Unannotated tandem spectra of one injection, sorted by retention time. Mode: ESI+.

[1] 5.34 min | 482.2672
354.2065 110
353.2022 763
336.1953 167
335.1925 999
318.1822 39
317.1823 181
289.1943 221
241.1597 66
188.1480 85
176.1119 253
169.1381 57
160.0803 45
158.1015 101
86.1023 50

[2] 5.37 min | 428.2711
411.2241 126
374.2806 85
373.2773 295
356.2694 251
355.2663 999
247.1723 96
245.1583 90
213.1681 95
161.1368 101
159.1214 133
147.1228 143
145.1068 80
135.1230 89
107.0913 80

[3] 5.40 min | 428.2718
411.2215 128
373.2776 214
356.2697 277
355.2670 999
287.2252 100
261.1896 90
247.1741 107
245.1590 90
213.1693 116
161.1387 77
159.1217 116
147.1223 104
121.1076 71
85.0357 166

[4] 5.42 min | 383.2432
383.2433 999
367.3350 346
363.3060 276
351.3133 89
350.3084 664
347.2812 96
346.2773 371
292.2294 134
275.2050 133
257.1949 81
163.0811 210
151.0815 212
135.0861 146
72.0890 130

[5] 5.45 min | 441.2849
441.2843 999
439.2594 78
354.2102 172
353.2042 797
336.1954 126
335.1931 961
318.1856 71
317.1829 153
171.1227 82
159.1212 99
149.1033 93
147.1257 66
145.1073 70
135.1227 77

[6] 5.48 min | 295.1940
249.1059 96
232.1386 70
224.1297 72
209.0749 94
203.1177 337
174.0955 267
163.0791 75
154.0799 156
134.0637 71
124.0537 147
123.0501 999
107.0921 96
95.0915 72
91.0606 70

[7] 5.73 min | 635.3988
635.3987 999
565.3842 11
564.3804 62
563.3780 176
536.2362 17
337.2375 8

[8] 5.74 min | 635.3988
635.3987 999
565.3839 11
564.3806 74
563.3774 213
537.2380 6
536.2360 19
337.2392 6

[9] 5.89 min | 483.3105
483.3116 999
481.2916 101
478.2174 68
460.2073 67
409.3501 65
353.2045 96
335.1935 126
333.2428 68
209.1226 43
203.0587 39
189.1315 89
175.1148 36
149.1022 207
95.0922 37

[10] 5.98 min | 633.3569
633.3576 999
564.3839 62
563.3802 237
537.2438 75
536.2363 344
456.3189 59
402.2240 52
374.2296 75
274.1129 53
144.1081 131
135.1218 58
131.0777 52
130.0927 105
85.0356 99

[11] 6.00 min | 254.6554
225.1378 999
197.1073 560
184.0995 679
177.0894 730
170.0835 537
150.0685 564
144.0695 519
137.0607 515
119.0922 551
107.0925 939
105.0764 725
95.0920 610
91.0604 720
81.0761 531

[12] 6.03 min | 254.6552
225.1372 999
217.0806 420
184.0988 355
177.0910 461
170.0843 465
150.0675 338
130.0525 332
123.0443 329
119.0924 379
109.1078 430
107.0921 712
105.0764 405
95.0921 469
93.0760 407

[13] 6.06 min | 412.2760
358.2829 220
357.2814 999
261.1865 118
247.1719 113
215.1829 175
175.1528 115
161.1376 112
149.1379 174
147.1225 172
135.1223 175
133.1054 104
109.1073 103
107.0918 113
95.0911 109

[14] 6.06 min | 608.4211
468.2710 66
467.2697 207
465.2515 39
450.2620 136
449.2590 457
447.2443 125
432.2523 45
431.2481 159
359.2885 52
358.2854 276
357.2812 999
339.2702 40
261.1890 35
215.1832 37

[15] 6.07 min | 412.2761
395.2285 116
358.2849 272
357.2821 999
247.1735 143
215.1847 163
163.1529 114
161.1381 182
149.1376 171
147.1217 211
135.1221 150
121.1073 116
109.1072 142
107.0926 163
95.0925 147

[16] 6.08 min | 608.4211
468.2737 57
467.2701 217
465.2513 50
450.2622 101
449.2599 410
448.2470 36
447.2430 119
432.2512 38
431.2491 137
403.2718 40
359.2896 44
358.2843 268
357.2816 999
339.2721 39

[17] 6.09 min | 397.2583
397.2590 999
358.2865 57
357.2808 182
201.1689 48
195.1422 60
175.1510 53
161.1372 49
149.1383 62
147.1231 86
135.1230 95
133.1059 62
121.1060 58
107.0924 94
85.0359 202

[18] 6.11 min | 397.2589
397.2595 999
358.2878 75
357.2827 282
189.1671 74
175.1524 93
149.1390 103
147.1231 125
144.1076 76
135.1234 86
133.1075 92
109.1086 72
107.0920 85
95.0921 106
85.0355 419

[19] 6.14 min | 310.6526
267.0395 76
266.0383 999
248.0277 433
240.0574 174
238.0419 310
230.0166 109
222.0476 126
220.0321 200
204.0401 93
202.0225 107
159.1209 110
145.1075 97
133.1086 78
123.0500 155

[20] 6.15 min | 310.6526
284.0484 155
266.0369 999
248.0278 468
240.0593 232
238.0427 465
230.0175 157
222.0495 190
220.0324 302
204.0388 147
202.0223 119
159.1226 109
147.1226 133
123.0501 153
105.0768 99

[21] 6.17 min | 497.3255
497.3246 999
495.3047 148
479.3160 59
461.2944 66
449.2586 65
385.2304 35
368.2222 47
367.2185 102
353.2037 66
335.1935 46
333.2434 62
184.0779 114
149.1014 35
104.1134 36

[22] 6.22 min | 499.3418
499.3409 999
497.8072 165
497.3210 689
497.1899 12
496.3113 16
479.3157 33
462.3029 15
461.7949 44
461.2943 98
416.2773 12
368.2202 22
334.2470 19
333.2420 55
184.0784 15

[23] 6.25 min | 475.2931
475.2931 999
473.3282 217
467.2752 168
450.2639 95
449.2569 285
439.7813 121
439.2825 182
431.2505 203
413.2376 123
306.2828 174
189.1333 112
149.1015 192
131.0760 100
95.0931 110

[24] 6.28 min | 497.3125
495.3071 999
481.3379 85
479.3207 114
461.7976 93
461.2954 174
457.2368 96
449.2629 140
385.2252 93
367.2194 379
353.2098 130
333.2448 186
184.0784 237
161.1387 98
95.0936 102

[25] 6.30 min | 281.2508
216.9830 236
198.9718 278
184.0781 999
180.9606 232
172.9566 204
154.9480 284
149.0169 147
136.9380 259
131.0072 217
125.0059 263
119.0909 117
112.9974 200
104.1132 251
86.1032 176

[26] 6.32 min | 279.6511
216.9828 263
198.9725 300
190.9683 133
184.0787 999
180.9627 157
172.9573 199
149.0175 134
136.9379 261
131.0072 210
125.0059 312
112.9973 168
107.0919 127
104.1132 390
86.1042 148

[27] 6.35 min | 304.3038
304.3036 746
213.2452 145
212.2424 999
165.0498 14
149.0173 19
136.1163 20
107.0929 20
92.0646 69
91.0613 859
81.0783 18

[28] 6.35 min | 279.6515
216.9819 346
198.9733 220
190.9678 176
184.0795 999
180.9617 208
172.9577 234
154.9470 263
149.0185 202
136.9373 193
125.0058 298
112.9964 245
107.0910 169
104.1135 551
95.0937 187

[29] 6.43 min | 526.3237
526.3235 999
524.3235 29
524.2542 26
491.3155 50
490.8165 201
490.3159 390
259.1435 47
230.1217 30
201.1021 36
181.0865 36
165.0956 120
142.0323 97
131.0773 74
103.0820 32

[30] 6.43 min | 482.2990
482.2978 999
479.2745 100
463.2812 78
446.7933 140
446.2905 308
308.2967 149
230.1222 69
201.1021 53
189.1308 86
174.0968 53
149.1001 124
133.1068 54
131.0750 57
95.0913 52

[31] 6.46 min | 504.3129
504.3139 999
502.3640 113
502.3112 33
501.3559 250
469.3021 71
468.8022 138
468.3018 350
230.1202 62
201.0990 37
184.0801 94
181.0888 49
131.0775 104
109.1072 56
104.1140 31

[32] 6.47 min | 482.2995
482.2993 999
480.3105 43
479.2805 69
463.2955 48
447.2885 76
446.7906 167
446.2867 205
315.2329 43
309.2981 59
308.2982 114
215.1847 41
149.1026 73
147.1207 46
131.0773 65

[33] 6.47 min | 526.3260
526.3252 999
524.3046 27
497.3269 20
491.3203 47
490.8176 198
490.3176 321
230.1198 28
201.0952 31
165.0954 53
161.1368 22
149.0987 21
142.0341 32
131.0764 49
103.0822 34

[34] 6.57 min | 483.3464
483.3463 999
481.3307 251
480.2866 10
465.3379 10
397.2713 9
333.2416 21
308.2981 13
243.1749 9
241.1591 9
189.1344 11
161.1378 9
149.1386 9
149.1012 32
95.0931 12

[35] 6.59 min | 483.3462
483.3469 999
481.3336 147
481.2942 39
480.3305 7
480.2840 6
463.3217 7
446.2902 7
334.2462 7
333.2474 7
308.2966 14
189.1325 8
187.1561 9
149.1012 11
107.0931 7

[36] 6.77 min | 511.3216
511.3187 999
509.3065 62
508.3183 18
507.3015 19
482.3123 39
476.2990 19
475.8102 56
475.3102 87
361.1854 29
355.2212 33
337.2147 23
147.1263 16
131.0773 21
117.0985 23

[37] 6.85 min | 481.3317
481.3312 999
479.3196 36
355.2200 15
318.2511 28
317.2490 162
240.1019 42
187.0409 51
184.0785 145
181.0315 51
165.0952 43
125.0048 57
104.1133 120
95.0935 17
86.1036 42

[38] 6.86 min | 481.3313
481.3309 999
479.3184 22
318.2541 26
317.2498 102
240.1012 29
224.0974 18
187.0419 41
184.0784 123
181.0311 29
165.0969 28
149.1020 18
125.0070 22
104.1137 82
86.1043 28

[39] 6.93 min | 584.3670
584.3672 999
549.3558 49
548.8560 174
548.3554 234
517.3075 19
288.1609 25
279.2329 15
259.1416 33
230.1193 27
201.1043 16
147.1234 15
135.1233 15
131.0762 78
103.0807 19

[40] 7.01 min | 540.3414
540.3407 999
511.8402 20
511.3387 11
505.3367 28
504.8343 38
504.3301 105
497.3655 14
361.1913 25
277.2246 11
223.1365 11
184.0801 12
132.1071 12
131.0749 28
117.0964 31

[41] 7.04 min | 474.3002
474.3022 999
439.2975 86
438.7906 229
438.2901 364
429.2913 44
259.1473 34
230.1244 49
201.1016 65
175.1528 43
165.0939 58
149.0985 35
131.0788 33
107.0947 38
105.0789 41

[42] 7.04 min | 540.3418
540.3408 999
535.3086 11
511.8337 10
511.3460 18
505.3353 17
504.8279 22
504.3319 46
497.3687 15
419.2292 14
361.1895 15
242.2871 10
201.0981 10
175.1384 14
117.0980 26

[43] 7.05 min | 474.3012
474.3010 999
471.3145 35
439.2978 47
438.7905 226
438.2917 403
281.1501 48
230.1213 69
194.1112 38
175.1524 35
165.0953 82
149.1028 54
135.1217 34
131.0773 38
121.1063 46

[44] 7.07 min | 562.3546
562.3528 999
560.3293 31
559.3343 68
533.3565 36
531.3363 23
526.8388 44
526.3475 45
517.3224 25
347.1755 19
277.2158 16
131.0782 29
117.0973 23
109.1081 20
103.0453 26

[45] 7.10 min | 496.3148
496.3142 999
494.3651 35
493.2881 28
467.3138 43
460.8065 28
460.3022 30
451.2716 27
389.2248 26
331.2168 23
184.0784 23
135.1232 26
117.0973 23
116.0763 40
86.1033 24

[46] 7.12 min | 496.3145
496.3142 999
494.3607 34
494.3211 41
493.3278 30
467.8111 49
467.3094 64
460.3035 31
155.0136 27
149.1005 21
119.0890 20
117.0972 29
116.0760 47
107.0922 31
81.0787 19

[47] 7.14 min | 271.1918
255.2149 118
248.1765 161
239.1723 619
230.1658 999
221.1597 456
212.1555 118
179.0643 99
161.0524 100
149.1372 122
147.1227 142
145.1065 99
135.1246 122
95.0924 115
81.0777 110

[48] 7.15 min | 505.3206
505.3230 999
503.8178 95
503.3539 349
502.3622 104
488.3169 89
487.3149 102
478.3348 68
477.3317 95
451.2715 87
443.3528 70
441.3007 49
433.2531 49
184.0762 61
104.1132 49

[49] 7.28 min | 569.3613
569.3608 999
540.8574 14
540.3622 22
535.3141 10
533.8477 18
533.3517 18
477.2639 13
419.2279 12
313.2031 13
303.1459 12
175.1399 12
165.0971 17
131.0765 11
117.0974 18

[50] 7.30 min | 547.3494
547.3477 999
545.3734 27
523.3297 15
518.8433 21
518.3456 27
511.8393 15
511.3381 23
505.3195 19
487.2823 35
375.2024 24
184.0782 28
175.1387 15
146.9871 20
117.0975 22

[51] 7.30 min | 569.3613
569.3617 999
540.8629 10
540.3457 8
533.8492 17
533.3484 20
477.2666 18
419.2262 16
361.1862 14
331.2080 9
205.1147 8
175.1385 23
165.0982 15
131.0764 13
117.0963 21

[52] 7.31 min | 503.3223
503.3215 999
501.3553 150
500.3850 59
468.3162 58
467.8151 249
467.3126 353
461.2711 25
459.3298 19
438.2906 23
327.1761 21
201.0994 35
135.1230 26
131.0774 107
95.0968 27

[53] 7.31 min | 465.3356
465.3368 999
463.3005 50
427.3617 37
413.3445 42
381.2757 84
317.2517 81
189.1346 59
165.1009 118
165.0615 44
151.0815 145
150.1048 39
149.1017 125
109.1076 43

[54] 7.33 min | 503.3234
503.3232 999
501.3582 860
501.2787 40
500.3835 44
468.3166 58
467.8128 270
467.3137 440
230.1189 31
181.0851 26
165.1004 24
131.0760 41
103.0856 25

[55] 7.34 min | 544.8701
543.3305 485
541.3605 388
523.3309 773
518.8551 522
518.3450 870
511.3354 858
505.3220 579
487.3269 412
487.2808 999
433.2409 412
175.1401 388
131.0758 481
117.0964 740
104.1148 412

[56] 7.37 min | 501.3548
501.3573 999
499.3777 128
499.3348 47
498.3665 24
498.3171 14
468.3173 28
467.8157 28
467.3114 79
355.2289 12
337.2643 12
259.1385 11
230.1264 13
159.1221 11
131.0773 13

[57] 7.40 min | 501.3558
501.3557 999
499.3765 145
499.2830 44
498.3641 36
467.8123 34
467.3119 88
208.1014 30

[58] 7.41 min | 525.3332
525.3339 999
523.3452 29
506.3710 41
505.2995 27
496.8398 46
496.3297 49
447.2504 29
342.3179 26
341.3081 89
185.0796 40
184.0786 661
125.0044 33
117.0967 33
104.1133 156

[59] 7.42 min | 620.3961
620.3954 999
617.4176 27
617.3698 19
585.3832 38
584.8878 73
584.3833 166
371.2172 16
353.1999 16
322.2461 39
321.2436 232
230.1215 20
189.1183 17
131.0768 104
103.0807 25

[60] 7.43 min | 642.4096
642.4065 999
607.3975 27
606.8979 78
606.3942 105
470.3709 37
469.3643 156
346.2744 93
343.2253 84
321.2409 34
259.1388 22
241.0371 31
165.0953 144
131.0767 49
117.0947 43

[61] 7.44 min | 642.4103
642.4062 999
613.9056 30
607.4034 22
606.8929 70
606.3969 83
469.3656 127
355.2141 22
346.2776 35
343.2235 46
321.2449 23
175.1361 42
165.0956 86
131.0759 76
117.0967 42

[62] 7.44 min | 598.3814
598.3807 999
595.3874 12
569.3870 19
563.3802 34
562.8685 85
562.3724 137
545.3698 12
299.2624 25
175.1351 17
155.0414 16
131.0761 45
117.0983 11
103.0841 16
103.0438 15

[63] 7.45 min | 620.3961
620.3945 999
617.4020 20
591.3935 20
585.3874 34
584.8835 53
584.3858 94
322.2434 14
321.2428 60
288.1633 12
175.1402 34
157.1272 17
131.0762 50
117.0975 39
103.0461 11

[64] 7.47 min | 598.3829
598.3824 999
569.8811 13
569.3776 20
563.3676 17
562.8766 20
562.3714 45
462.2662 11
233.1838 13
175.1387 15
164.9283 9
157.1051 8
131.0773 30
117.0986 28
103.0441 9

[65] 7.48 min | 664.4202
664.4213 999
662.4761 24
662.4017 22
661.4562 30
661.4033 17
635.9113 19
635.4238 22
629.4044 18
628.9115 24
628.8741 15
628.3917 24
175.1404 19
131.0777 17
117.0958 44

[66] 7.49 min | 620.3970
620.3956 999
617.4321 14
591.8958 17
591.3926 30
584.8834 14
463.2516 22
405.2110 14
321.2430 19
175.1410 19
165.0972 34
157.1114 15
131.0762 17
117.0980 28
103.0454 14

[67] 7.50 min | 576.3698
576.3695 999
573.3615 11
547.8698 12
547.3713 18
541.3633 19
540.8627 25
540.3615 40
433.2482 11
375.2006 16
175.1378 17
157.1297 14
131.0756 13
117.0969 33
99.0876 11

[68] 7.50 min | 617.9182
616.3417 506
615.3947 381
614.4109 949
591.8920 475
591.3967 999
584.8891 417
584.3778 487
579.3433 412
521.3045 487
347.1693 485
313.2021 379
233.1799 402
157.1086 352
117.0982 435

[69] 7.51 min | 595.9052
593.3597 433
592.3989 431
569.8820 385
569.3826 657
562.3698 879
477.2713 430
419.2256 593
361.1819 428
233.1782 591
175.1379 999
157.1302 381
117.0964 914
103.0447 447
87.0521 340

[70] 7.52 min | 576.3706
576.3698 999
549.3286 10
547.8725 13
547.3695 19
540.8580 14
540.3589 27
491.2861 15
433.2394 14
375.2014 16
175.1391 23
131.0762 11
117.0978 36
103.0427 11
87.0517 14

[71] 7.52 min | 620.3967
620.3958 999
617.4296 32
591.9042 15
591.3920 24
584.8749 14
521.2945 18
463.2491 14
321.2383 16
313.2014 15
233.1779 24
175.1394 17
165.0968 37
131.0760 18
117.0967 37

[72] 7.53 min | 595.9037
593.3546 359
592.3953 572
570.3922 366
569.8853 523
569.3756 889
562.3694 337
535.3119 462
477.2726 370
447.2977 357
419.2242 480
361.1819 576
175.1379 613
117.0968 999
87.0520 419

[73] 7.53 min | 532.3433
532.3442 999
497.8429 27
497.3379 117
496.8360 240
496.3332 422
447.2969 22
445.2902 22
313.2052 21
175.1416 32
131.0789 51
103.0816 21

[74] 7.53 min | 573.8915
571.3923 378
571.3508 438
549.3232 498
547.8698 404
547.3625 610
540.8636 409
540.3654 841
433.2486 404
375.1992 610
371.2446 412
276.0735 378
175.1380 999
117.0968 704
103.0465 707

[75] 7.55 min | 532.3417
532.3421 999
529.3463 27
497.3376 151
496.8332 315
496.3316 469
389.2550 23
230.1222 32
175.1486 33
131.0754 63

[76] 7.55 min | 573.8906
571.3931 380
570.3767 375
549.3344 464
547.8674 390
547.3611 767
540.8604 276
491.2878 484
433.2404 464
375.2003 479
317.1644 285
313.2040 307
233.1780 276
175.1380 522
117.0995 999

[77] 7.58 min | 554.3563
554.3544 999
551.3887 12
529.3290 16
525.8574 15
525.3519 34
518.8475 18
518.3518 30
505.3167 18
496.9716 12
389.2220 32
233.1786 21
131.0776 28
117.0975 35
89.0685 13

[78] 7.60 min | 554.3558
554.3561 999
551.3409 16
525.8560 31
525.3550 62
518.3546 14
505.2977 14
487.3302 11
447.2640 18
389.2231 16
175.1382 17
174.0787 10
131.0737 10
117.0975 29

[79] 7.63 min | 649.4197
649.4150 999
647.4424 25
646.4760 26
646.4276 17
621.4270 14
614.4110 26
613.9090 100
613.4052 104
389.2537 14
189.1191 21
175.1352 24
131.0765 94
117.0965 46
103.0821 15

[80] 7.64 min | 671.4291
671.4304 999
642.4372 13
635.9272 33
635.4127 28
635.3549 9
619.4042 12
449.2464 13
313.2043 10
255.1568 12
233.1816 14
175.1376 42
157.1280 16
131.0765 46
117.0989 40

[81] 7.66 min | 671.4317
671.4307 999
669.4203 15
642.9273 17
642.4329 14
635.9292 12
635.4190 24
391.2012 16
348.2949 19
313.2026 11
233.1781 12
175.1370 31
157.1275 17
131.0753 30
117.0970 48

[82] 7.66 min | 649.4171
649.4174 999
647.4435 22
646.4789 24
620.4141 22
613.9089 37
613.4023 68
463.2573 14
405.2118 16
233.1794 26
175.1366 38
157.1281 21
131.0761 41
117.0978 51
103.0446 14

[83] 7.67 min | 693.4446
693.4438 999
691.4587 29
690.4471 25
664.9430 20
664.4395 21
657.4274 20
435.2212 26
389.2522 22
377.1842 23
233.1823 25
175.1393 36
131.0763 19
117.0976 79
99.0861 19

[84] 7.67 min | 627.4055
627.4033 999
598.9041 19
598.4036 19
592.3899 10
591.8917 20
591.3960 37
535.3065 11
419.2286 13
361.1859 10
313.2006 11
233.1799 15
175.1413 18
131.0752 18
117.0984 41

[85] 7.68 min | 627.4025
627.4030 999
598.9036 18
598.4042 25
591.8920 13
591.3861 15
477.2687 15
419.2255 11
389.2500 12
361.1857 11
233.1791 19
175.1381 32
131.0764 20
117.0969 46
103.0462 13

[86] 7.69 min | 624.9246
622.0306 916
621.4189 412
598.8995 385
598.4015 438
591.8920 440
591.3883 374
419.2284 432
361.1844 383
233.1800 431
205.1123 380
175.1379 742
157.1298 396
117.0979 999
103.0446 349

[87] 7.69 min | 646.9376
643.9303 431
643.4321 489
637.3769 287
620.9091 347
620.4136 492
613.4009 409
579.3337 270
463.2545 313
405.2117 287
233.1797 434
186.1278 324
175.1380 718
117.0970 999
103.0455 301

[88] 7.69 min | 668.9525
666.4540 167
665.9425 569
665.4409 999
642.9320 198
642.4201 178
565.3259 191
449.2373 149
391.1966 207
348.2859 146
233.1803 164
186.1298 173
175.1391 416
131.0767 173
117.0974 465

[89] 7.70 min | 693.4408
693.4435 999
691.4541 36
690.4465 53
664.4290 22
657.4001 27
435.2235 19
377.1807 24
313.1960 18
233.1799 26
175.1375 44
131.0749 45
117.0982 58
103.0451 22
87.0522 25

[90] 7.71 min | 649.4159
649.4154 999
646.4725 17
620.9195 20
620.4108 24
613.4108 14
471.3833 24
463.2516 23
405.2094 23
347.1748 19
313.2028 16
233.1788 16
175.1384 34
157.1092 16
117.0982 34

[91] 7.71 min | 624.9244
622.0304 891
621.9126 335
621.4144 825
598.9033 459
598.4037 730
591.3932 359
419.2286 598
361.1852 419
313.2007 372
233.1796 536
175.1373 999
131.0757 356
117.0967 700
103.0465 369

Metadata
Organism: Mus musculus
Mass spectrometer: impact
Preparation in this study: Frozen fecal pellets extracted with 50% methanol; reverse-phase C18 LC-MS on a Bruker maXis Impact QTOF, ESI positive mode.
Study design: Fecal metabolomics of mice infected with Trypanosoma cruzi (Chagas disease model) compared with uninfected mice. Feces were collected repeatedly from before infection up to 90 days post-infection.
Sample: latitude and longitude as deposited: 32.84 N, 117.26 W; infection phase: post; treatment: Trypanosoma cruzi infection (CL+Luc); health: Chagas disease (infected); extract: 50% methanol; material: feces; method: LC-MS C18 positive ESI, maXis Impact; time: day 7 post-infection
MassIVE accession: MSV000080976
